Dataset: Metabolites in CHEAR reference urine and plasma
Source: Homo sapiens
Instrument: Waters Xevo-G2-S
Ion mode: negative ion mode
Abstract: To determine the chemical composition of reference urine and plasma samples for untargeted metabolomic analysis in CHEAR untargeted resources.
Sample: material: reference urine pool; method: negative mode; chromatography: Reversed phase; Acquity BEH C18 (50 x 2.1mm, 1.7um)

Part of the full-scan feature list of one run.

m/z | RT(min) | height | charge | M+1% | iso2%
1029.257 | 3.02 | 1.7e4 | - | - | -
570.620 | 3.02 | 1.7e4 | - | - | -
382.722 | 3.02 | 1.5e4 | - | - | -
508.624 | 3.02 | 1.5e4 | - | - | -
614.558 | 3.02 | 1.5e4 | - | - | -
885.366 | 3.02 | 1.5e4 | - | - | -
592.571 | 3.02 | 1.4e4 | - | - | -
96.922 | 3.02 | 1.4e4 | - | - | -
1059.230 | 3.02 | 1.3e4 | - | - | -
1056.238 | 3.02 | 1.3e4 | - | - | -
154.881 | 3.02 | 1.3e4 | - | - | -
707.488 | 3.02 | 1.3e4 | - | - | -
568.626 | 3.02 | 1.2e4 | - | - | -
1117.198 | 3.02 | 1.2e4 | - | - | -
706.488 | 3.02 | 1.2e4 | - | - | -
588.574 | 3.02 | 1.2e4 | - | - | -
572.618 | 3.02 | 1.2e4 | - | - | -
274.792 | 3.02 | 1.1e4 | - | - | -
456.701 | 3.02 | 1.1e4 | - | - | -
1150.182 | 3.02 | 1.1e4 | - | - | -
708.488 | 3.02 | 1.0e4 | - | - | -
214.836 | 3.02 | 9.7e3 | - | - | -
450.709 | 3.02 | 9.2e3 | - | - | -
672.516 | 3.02 | 8.3e3 | - | - | -
332.752 | 3.02 | 7.1e3 | - | - | -
710.489 | 3.02 | 6.5e3 | - | - | -
336.789 | 3.02 | 6.1e3 | - | - | -
458.698 | 3.02 | 3.4e3 | - | - | -
512.662 | 3.04 | 1.6e4 | - | - | -
827.405 | 3.04 | 1.5e4 | - | - | -
510.665 | 3.04 | 1.5e4 | - | - | -
742.460 | 3.04 | 1.3e4 | - | - | -
514.659 | 3.04 | 1.1e4 | - | - | -
688.536 | 3.04 | 1.0e4 | - | - | -
626.540 | 3.04 | 1.0e4 | - | - | -
996.289 | 3.04 | 7.9e3 | - | - | -
394.747 | 3.04 | 6.6e3 | - | - | -
568.579 | 3.04 | 6.4e3 | - | - | -
338.785 | 3.04 | 4.8e3 | - | - | -
978.289 | 3.06 | 8.5e3 | - | - | -
655.524 | 3.06 | 8.3e3 | - | - | -
134.865 | 3.08 | 3.1e4 | - | - | -
218.875 | 3.08 | 1.1e4 | - | - | -
192.989 | 3.08 | 6.5e3 | - | - | -
102.956 | 3.09 | 2.0e4 | - | - | -
296.891 | 3.09 | 1.5e4 | - | - | -
298.888 | 3.09 | 1.0e4 | - | - | -
170.944 | 3.09 | 9.8e3 | - | - | -
104.954 | 3.09 | 7.1e3 | - | - | -
332.922 | 3.11 | 3.2e4 | - | - | -
400.910 | 3.11 | 2.7e4 | - | - | -
756.824 | 3.11 | 2.4e4 | - | - | -
620.848 | 3.11 | 2.3e4 | - | - | -
594.845 | 3.11 | 2.1e4 | - | - | -
526.857 | 3.11 | 1.8e4 | - | - | -
240.929 | 3.11 | 1.6e4 | - | - | -
704.811 | 3.11 | 1.4e4 | - | - | -
664.831 | 3.11 | 9.1e3 | - | - | -
528.854 | 3.11 | 8.1e3 | - | - | -
638.826 | 3.11 | 4.5e3 | - | - | -
374.907 | 3.13 | 2.2e4 | - | - | -
662.833 | 3.13 | 2.0e4 | - | - | -
798.810 | 3.13 | 1.8e4 | - | - | -
866.799 | 3.13 | 1.6e4 | - | - | -
308.917 | 3.13 | 1.1e4 | - | - | -
180.924 | 3.13 | 1.0e4 | - | - | -
184.062 | 3.13 | 9.8e3 | - | - | -
376.905 | 3.13 | 7.8e3 | - | - | -
578.871 | 3.15 | 3.0e4 | - | - | -
510.883 | 3.15 | 2.8e4 | - | - | -
442.895 | 3.15 | 2.5e4 | - | - | -
646.858 | 3.15 | 2.5e4 | - | - | -
714.847 | 3.15 | 2.2e4 | - | - | -
253.120 | 3.15 | 1.9e4 | - | - | -
782.836 | 3.15 | 1.7e4 | - | - | -
580.868 | 3.15 | 1.1e4 | - | - | -
512.880 | 3.15 | 1.0e4 | - | - | -
444.893 | 3.15 | 8.6e3 | - | - | -
182.921 | 3.15 | 7.6e3 | - | - | -
176.981 | 3.15 | 5.1e3 | - | - | -
264.991 | 3.15 | 4.5e3 | - | - | -
397.113 | 3.16 | 6.2e3 | - | - | -
203.017 | 3.16 | 4.9e3 | - | - | -
296.998 | 3.16 | 4.7e3 | - | - | -
218.989 | 3.16 | 4.3e3 | - | - | -
106.040 | 3.16 | 3.9e3 | - | - | -
320.998 | 3.16 | 3.9e3 | - | - | -
350.989 | 3.16 | 3.5e3 | - | - | -
130.042 | 3.16 | 3.4e3 | - | - | -
665.992 | 3.18 | 1.3e4 | - | - | -
224.980 | 3.18 | 1.2e4 | - | - | -
314.949 | 3.18 | 8.2e3 | - | - | -
705.002 | 3.20 | 2.9e4 | - | - | -
217.048 | 3.20 | 2.2e4 | - | - | -
135.029 | 3.20 | 2.1e4 | - | - | -
525.059 | 3.20 | 1.0e4 | - | - | -
144.030 | 3.20 | 6.9e3 | - | - | -
563.024 | 3.20 | 3.2e3 | - | - | -
101.024 | 3.22 | 2.2e4 | - | - | -
560.995 | 3.22 | 1.8e4 | - | - | -
